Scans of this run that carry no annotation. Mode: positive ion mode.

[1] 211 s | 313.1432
<pre>
149.0224/1.000
91.0560/0.846
313.1411/0.672
295.2292/0.314
205.0882/0.300
192.9173/0.047
</pre>

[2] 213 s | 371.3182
<pre>
312.2962/1.000
59.0621/0.295
129.0538/0.258
268.2573/0.226
259.1947/0.225
354.3456/0.175
311.3038/0.152
354.2187/0.142
354.3678/0.135
88.1160/0.134
111.0423/0.117
241.1808/0.100
315.1907/0.095
354.2535/0.094
187.0666/0.088
165.1526/0.083
355.0668/0.081
310.8949/0.076
</pre>

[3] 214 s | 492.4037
<pre>
102.1284/1.000
475.2947/0.559
492.3995/0.538
363.1678/0.375
419.2338/0.247
307.1097/0.139
251.0451/0.061
</pre>

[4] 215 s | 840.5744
<pre>
840.5699/1.000
822.5590/0.835
804.5486/0.486
184.0728/0.177
672.4257/0.063
</pre>

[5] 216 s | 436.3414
<pre>
436.3371/1.000
391.2807/0.821
149.0238/0.792
419.3127/0.457
419.3707/0.403
223.1488/0.095
293.1731/0.087
184.0691/0.078
88.1123/0.054
279.1532/0.053
401.3378/0.051
85.1051/0.047
271.2298/0.042
</pre>

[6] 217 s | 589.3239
<pre>
589.3253/1.000
59.0627/0.242
383.3357/0.212
384.3317/0.090
384.3575/0.039
227.1407/0.020
424.3761/0.014
</pre>

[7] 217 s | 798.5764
<pre>
780.5502/1.000
391.2827/0.853
184.0727/0.180
149.0231/0.148
279.1589/0.069
167.0340/0.058
762.5359/0.051
</pre>

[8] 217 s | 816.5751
<pre>
816.5723/1.000
798.5590/0.251
184.0730/0.130
780.5515/0.046
781.3196/0.022
716.4868/0.016
665.2634/0.011
</pre>

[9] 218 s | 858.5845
<pre>
858.5816/1.000
840.5709/0.257
184.0722/0.117
822.5659/0.086
740.4871/0.025
648.4308/0.013
804.5615/0.011
</pre>

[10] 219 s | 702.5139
<pre>
702.5133/1.000
177.0902/0.200
503.2875/0.039
667.4674/0.019
642.3671/0.016
523.4039/0.014
184.0734/0.014
616.1837/0.012
391.2936/0.011
393.2764/0.010
133.0630/0.010
367.3250/0.010
149.0229/0.009
</pre>

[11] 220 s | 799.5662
<pre>
781.5550/1.000
391.2844/0.867
392.2870/0.818
799.5684/0.761
149.0221/0.233
184.0726/0.215
167.0329/0.088
279.1592/0.083
763.5540/0.079
280.1590/0.052
</pre>

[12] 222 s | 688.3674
<pre>
671.3357/1.000
688.3599/0.962
391.2823/0.801
551.2845/0.596
431.2281/0.342
149.0239/0.278
549.2695/0.154
285.1673/0.139
105.0698/0.123
279.1603/0.109
628.3657/0.097
533.2669/0.083
369.3575/0.082
337.2789/0.079
298.3069/0.072
167.0326/0.070
511.2587/0.064
635.4704/0.063
</pre>

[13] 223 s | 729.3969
<pre>
729.3964/1.000
609.3142/0.041
669.4502/0.040
339.2721/0.039
59.0626/0.030
727.0898/0.025
712.3922/0.019
638.2109/0.018
338.3232/0.017
488.1920/0.016
669.3207/0.012
694.4777/0.010
339.2427/0.009
184.0760/0.006
</pre>

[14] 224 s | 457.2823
<pre>
457.2854/1.000
397.2873/0.859
323.2254/0.560
401.2219/0.500
341.2408/0.355
355.2478/0.214
337.2474/0.180
345.1638/0.176
173.0397/0.141
415.3034/0.092
427.2681/0.087
155.0299/0.080
415.2748/0.043
415.3391/0.037
</pre>

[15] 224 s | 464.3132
<pre>
447.2853/1.000
423.3242/0.524
464.3130/0.408
181.0261/0.119
445.8536/0.072
441.3314/0.042
343.0183/0.042
74.0979/0.042
447.3425/0.041
</pre>

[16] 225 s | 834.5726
<pre>
817.5471/1.000
834.5725/0.286
761.4844/0.174
576.2695/0.109
632.3323/0.107
688.3951/0.087
660.3998/0.067
772.5223/0.048
</pre>

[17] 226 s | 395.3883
<pre>
395.3936/1.000
69.0756/0.230
133.0850/0.170
149.0282/0.158
88.1100/0.138
350.3437/0.138
152.0365/0.136
151.0301/0.136
149.1373/0.135
109.1001/0.116
195.1188/0.103
123.1176/0.082
</pre>

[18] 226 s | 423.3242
<pre>
423.3201/1.000
405.3424/0.075
365.3243/0.063
88.1151/0.036
405.2971/0.033
214.9524/0.030
233.0125/0.025
406.3079/0.025
149.0264/0.023
150.0260/0.020
214.9906/0.018
405.3327/0.017
405.3710/0.017
156.9504/0.016
149.0166/0.015
388.2268/0.008
324.3244/0.007
273.2218/0.007
</pre>

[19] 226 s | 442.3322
<pre>
425.3043/1.000
341.2508/0.163
442.3315/0.111
369.2493/0.096
285.1930/0.047
423.9645/0.040
</pre>

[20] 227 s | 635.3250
<pre>
635.3286/1.000
523.2051/0.121
579.2547/0.117
370.3535/0.097
467.1298/0.067
297.1410/0.047
391.2080/0.041
627.0018/0.039
163.1109/0.028
219.1724/0.028
369.3572/0.025
223.0559/0.020
335.1907/0.019
184.0760/0.019
617.4553/0.017
540.3828/0.016
575.3610/0.016
523.1800/0.016
</pre>

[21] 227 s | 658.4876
<pre>
658.4869/1.000
177.0907/0.254
369.3540/0.058
459.2525/0.058
133.0643/0.036
383.3277/0.025
641.4046/0.018
</pre>

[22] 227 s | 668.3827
<pre>
651.3563/1.000
668.3819/0.147
595.2914/0.116
353.1916/0.083
</pre>

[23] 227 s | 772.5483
<pre>
754.5367/1.000
772.5482/0.659
184.0726/0.235
</pre>

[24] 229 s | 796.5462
<pre>
796.5394/1.000
778.5363/0.532
184.0725/0.136
405.4114/0.029
644.4279/0.028
</pre>

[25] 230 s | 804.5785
<pre>
414.2689/1.000
413.2628/0.912
786.5549/0.465
772.5432/0.368
184.0743/0.262
754.5477/0.169
786.4940/0.105
177.0883/0.061
391.3067/0.053
411.9538/0.043
</pre>

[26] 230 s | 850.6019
<pre>
850.5979/1.000
832.5815/0.149
184.0724/0.106
777.4805/0.093
814.5715/0.068
833.5277/0.048
791.4590/0.024
721.4163/0.023
791.4291/0.018
800.5695/0.018
667.4789/0.014
364.1920/0.014
648.3323/0.014
443.3178/0.012
554.3408/0.010
788.3885/0.010
514.3029/0.010
704.3722/0.010
</pre>

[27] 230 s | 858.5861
<pre>
858.5819/1.000
840.5724/0.195
184.0724/0.100
822.5607/0.045
740.4833/0.008
</pre>

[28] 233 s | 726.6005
<pre>
391.2847/1.000
149.0225/0.310
279.1615/0.143
167.0327/0.122
726.5960/0.066
261.1493/0.046
</pre>

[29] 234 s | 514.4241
<pre>
514.4249/1.000
88.1127/0.273
479.3804/0.104
391.2873/0.067
149.0197/0.054
191.1792/0.028
88.0775/0.019
479.3572/0.015
</pre>

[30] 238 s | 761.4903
<pre>
743.5373/1.000
184.0735/0.185
761.4880/0.147
219.1752/0.068
</pre>

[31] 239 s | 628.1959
<pre>
371.0991/1.000
355.0683/0.932
628.1938/0.570
445.1165/0.264
223.0630/0.220
281.0493/0.176
341.0174/0.153
266.9988/0.151
429.0866/0.142
593.1551/0.091
297.0821/0.069
207.0314/0.054
285.0075/0.047
611.1736/0.046
241.0727/0.042
</pre>

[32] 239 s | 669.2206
<pre>
669.2158/1.000
279.0988/0.192
59.0639/0.108
219.1746/0.081
651.4413/0.025
369.3458/0.019
</pre>

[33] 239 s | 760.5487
<pre>
742.5349/1.000
760.5443/0.614
184.0720/0.205
</pre>

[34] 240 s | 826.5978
<pre>
808.5802/1.000
790.5776/0.419
184.0732/0.222
436.3453/0.090
658.4490/0.055
643.4910/0.040
</pre>

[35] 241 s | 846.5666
<pre>
846.5605/1.000
828.5545/0.897
184.0733/0.194
</pre>

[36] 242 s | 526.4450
<pre>
88.1141/1.000
327.2018/0.893
509.4036/0.505
59.0626/0.230
136.0642/0.196
411.2647/0.189
89.0614/0.176
184.0699/0.152
133.0872/0.129
177.1149/0.087
221.1383/0.083
491.4377/0.083
368.3387/0.071
509.3743/0.042
</pre>

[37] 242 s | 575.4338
<pre>
369.3495/1.000
368.3387/0.051
193.1991/0.049
386.3593/0.041
147.1159/0.040
</pre>

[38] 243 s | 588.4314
<pre>
369.3531/1.000
588.4376/0.752
259.2350/0.115
571.4331/0.064
553.4263/0.063
121.1079/0.059
383.3193/0.052
</pre>

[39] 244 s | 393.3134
<pre>
150.0268/1.000
149.0236/0.998
151.0289/0.613
167.0345/0.127
168.0399/0.116
169.0403/0.088
281.1691/0.083
280.1620/0.069
71.0874/0.045
57.0733/0.043
</pre>

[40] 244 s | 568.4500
<pre>
568.4464/1.000
102.1283/0.249
417.3250/0.023
508.3822/0.019
508.3552/0.013
</pre>

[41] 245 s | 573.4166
<pre>
370.3526/1.000
369.3472/0.765
573.4221/0.321
133.0999/0.155
368.3363/0.143
161.1352/0.114
556.4000/0.105
513.2627/0.101
182.1889/0.101
384.3266/0.088
556.3184/0.070
182.1994/0.060
531.3370/0.052
59.0608/0.046
</pre>

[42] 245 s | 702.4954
<pre>
702.4960/1.000
369.3479/0.651
391.2872/0.515
685.4793/0.248
649.4897/0.225
370.3548/0.182
149.0226/0.139
312.3303/0.134
367.3365/0.133
641.3613/0.128
509.3803/0.114
667.5054/0.098
660.3750/0.097
429.0891/0.078
273.2636/0.062
642.3757/0.048
667.4179/0.033
642.2892/0.032
</pre>

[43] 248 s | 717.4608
<pre>
717.4614/1.000
700.3702/0.106
481.2790/0.068
391.2847/0.040
326.3397/0.037
327.3472/0.035
149.0221/0.030
392.2831/0.028
566.3102/0.021
564.2904/0.021
499.2856/0.021
657.4222/0.016
700.4651/0.016
699.4481/0.015
664.5094/0.015
184.0722/0.014
119.0869/0.014
369.3456/0.013
</pre>

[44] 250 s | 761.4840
<pre>
761.4839/1.000
219.1741/0.837
744.4564/0.107
743.5400/0.041
179.1061/0.039
688.3948/0.036
</pre>

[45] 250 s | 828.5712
<pre>
828.5606/1.000
810.5673/0.276
796.5485/0.180
184.0736/0.122
778.5372/0.068
792.5620/0.066
658.4496/0.022
769.5018/0.017
645.5054/0.016
</pre>

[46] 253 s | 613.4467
<pre>
613.4517/1.000
369.3531/0.201
572.3991/0.131
596.4495/0.091
493.2658/0.084
494.3964/0.082
511.2775/0.076
384.3329/0.066
596.3205/0.064
595.4719/0.058
553.2461/0.056
553.3331/0.056
314.1585/0.054
458.0108/0.051
596.2930/0.049
554.3814/0.048
527.2818/0.046
383.3314/0.033
</pre>

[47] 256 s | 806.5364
<pre>
806.5391/1.000
788.5273/0.278
184.0733/0.116
414.2644/0.016
747.4698/0.013
</pre>

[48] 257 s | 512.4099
<pre>
425.3036/1.000
512.4104/0.923
369.2436/0.462
88.1127/0.319
341.2491/0.208
351.2570/0.162
313.1808/0.103
327.2036/0.101
245.1555/0.071
495.3766/0.067
285.1852/0.060
271.1668/0.049
411.2801/0.045
</pre>

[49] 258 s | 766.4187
<pre>
766.4169/1.000
748.5212/0.044
383.3363/0.035
644.3877/0.034
749.5151/0.027
749.4943/0.023
731.4917/0.023
219.1735/0.023
376.3530/0.019
184.0718/0.017
731.5644/0.016
367.3427/0.016
704.3307/0.013
695.5076/0.013
384.3376/0.011
735.8752/0.010
376.3051/0.009
606.4662/0.009
</pre>

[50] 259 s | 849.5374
<pre>
831.5718/1.000
608.2598/0.403
184.0732/0.216
664.3198/0.099
790.5156/0.084
720.3791/0.070
219.1744/0.064
514.2196/0.046
666.4614/0.042
</pre>

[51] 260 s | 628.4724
<pre>
628.4670/1.000
177.0904/0.173
569.3552/0.109
611.4307/0.094
369.3501/0.063
355.0737/0.048
371.0990/0.047
355.2132/0.040
415.2328/0.029
467.3676/0.027
383.3287/0.026
439.3427/0.019
281.0512/0.018
445.1098/0.016
133.0659/0.015
485.3441/0.012
341.0180/0.011
223.0664/0.009
</pre>

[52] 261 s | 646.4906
<pre>
369.3494/1.000
467.3755/0.949
628.4712/0.369
383.3273/0.358
629.4100/0.335
391.2871/0.304
239.1293/0.271
370.3507/0.230
629.4261/0.193
383.3548/0.150
367.3338/0.141
278.1078/0.123
371.3675/0.107
147.1236/0.093
629.4827/0.092
155.0993/0.092
149.0250/0.079
385.3528/0.072
</pre>

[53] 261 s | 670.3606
<pre>
653.3344/1.000
447.1684/0.536
391.1043/0.108
670.3623/0.085
</pre>

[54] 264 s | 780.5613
<pre>
780.5655/1.000
597.5044/0.133
721.4958/0.125
184.0728/0.044
762.5408/0.023
579.4940/0.015
383.3305/0.006
</pre>

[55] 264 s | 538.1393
<pre>
223.0637/1.000
281.0509/0.729
521.1155/0.371
299.0602/0.330
207.0320/0.322
225.0417/0.160
297.0812/0.107
503.1031/0.079
505.1080/0.049
190.9988/0.041
</pre>

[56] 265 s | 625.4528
<pre>
625.4553/1.000
608.2952/0.358
383.3318/0.166
552.2357/0.098
398.3040/0.086
59.0643/0.055
313.3322/0.051
369.3549/0.031
370.3484/0.028
312.3239/0.025
608.2388/0.024
608.2645/0.024
565.3365/0.023
223.0487/0.021
495.1760/0.021
109.1010/0.020
</pre>

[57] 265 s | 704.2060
<pre>
704.2091/1.000
357.0626/0.264
371.1020/0.212
369.3500/0.212
356.0760/0.201
313.3274/0.178
373.1050/0.175
355.0667/0.158
447.1257/0.158
669.1557/0.150
372.1003/0.133
342.0205/0.117
223.0633/0.093
687.4755/0.093
149.0240/0.083
343.0111/0.083
431.0880/0.081
281.0471/0.077
</pre>

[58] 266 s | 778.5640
<pre>
778.5612/1.000
760.5654/0.531
184.0730/0.114
719.4808/0.087
595.4904/0.084
185.0762/0.042
186.0773/0.029
759.5620/0.025
758.5573/0.023
</pre>

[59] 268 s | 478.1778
<pre>
371.0999/1.000
355.0688/0.700
281.0505/0.634
88.1131/0.483
297.0814/0.335
478.1779/0.273
223.0625/0.244
266.9987/0.216
221.0838/0.182
207.0316/0.135
299.0619/0.118
225.0429/0.081
285.0081/0.056
461.1548/0.044
265.0207/0.042
73.0484/0.042
</pre>

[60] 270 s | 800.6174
<pre>
782.5661/1.000
184.0730/0.199
</pre>

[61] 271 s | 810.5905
<pre>
792.5527/1.000
184.0718/0.329
782.5706/0.043
775.5305/0.041
751.4295/0.040
</pre>

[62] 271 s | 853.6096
<pre>
383.3320/1.000
835.6127/0.806
835.5818/0.461
184.0730/0.430
817.5912/0.335
836.7180/0.305
836.5264/0.209
836.6857/0.129
338.3383/0.114
499.3713/0.113
670.5093/0.107
836.6087/0.106
516.4067/0.104
516.3049/0.094
817.6401/0.082
794.4258/0.081
185.0777/0.073
219.1688/0.068
</pre>

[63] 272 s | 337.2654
<pre>
279.0924/1.000
59.0623/0.384
319.3116/0.357
</pre>

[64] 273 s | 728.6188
<pre>
391.2847/1.000
149.0231/0.342
167.0334/0.113
279.1604/0.113
261.1473/0.048
</pre>

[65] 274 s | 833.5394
<pre>
833.5437/1.000
592.2640/0.199
648.3293/0.123
219.1732/0.119
798.4976/0.099
704.3912/0.091
742.4381/0.082
562.3254/0.069
217.1572/0.065
486.2218/0.046
346.1758/0.043
524.2749/0.035
498.2248/0.030
773.6440/0.028
163.1124/0.027
184.0732/0.023
260.1671/0.021
801.5814/0.021
</pre>

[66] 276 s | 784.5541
<pre>
784.5599/1.000
766.5414/0.607
184.0728/0.183
383.3283/0.112
369.3514/0.089
447.3448/0.088
367.3364/0.059
338.3415/0.033
429.3365/0.032
429.2542/0.026
428.2530/0.025
</pre>

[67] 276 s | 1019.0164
<pre>
344.3505/1.000
681.6833/0.901
1019.0179/0.180
</pre>

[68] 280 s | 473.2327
<pre>
417.1593/1.000
361.0977/0.106
361.1930/0.096
147.0209/0.083
417.2545/0.048
305.0344/0.041
</pre>

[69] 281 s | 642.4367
<pre>
625.3217/1.000
625.4069/0.131
513.1975/0.129
569.2594/0.122
512.1947/0.096
369.3531/0.095
505.3595/0.071
621.3088/0.055
509.1793/0.053
568.2573/0.049
</pre>

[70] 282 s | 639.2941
<pre>
622.3112/1.000
566.2496/0.410
510.1869/0.313
509.1837/0.217
454.1256/0.125
565.2467/0.114
336.1805/0.114
335.1770/0.093
453.1220/0.092
621.3101/0.090
279.1140/0.082
280.1175/0.069
623.9473/0.067
272.2087/0.067
223.0513/0.064
271.2054/0.054
623.3616/0.042
</pre>

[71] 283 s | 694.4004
<pre>
694.3958/1.000
579.5301/0.160
621.3085/0.130
74.0971/0.080
509.1657/0.011
565.2500/0.011
621.3485/0.009
644.2851/0.009
407.2458/0.008
</pre>

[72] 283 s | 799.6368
<pre>
781.5540/1.000
184.0729/0.239
</pre>

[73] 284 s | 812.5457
<pre>
812.5435/1.000
794.5589/0.571
184.0720/0.176
</pre>

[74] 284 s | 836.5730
<pre>
836.5610/1.000
818.5641/0.596
184.0726/0.173
621.3057/0.025
</pre>

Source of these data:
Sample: run type: pooled QC; method: reversed phase LC-QTOF
Data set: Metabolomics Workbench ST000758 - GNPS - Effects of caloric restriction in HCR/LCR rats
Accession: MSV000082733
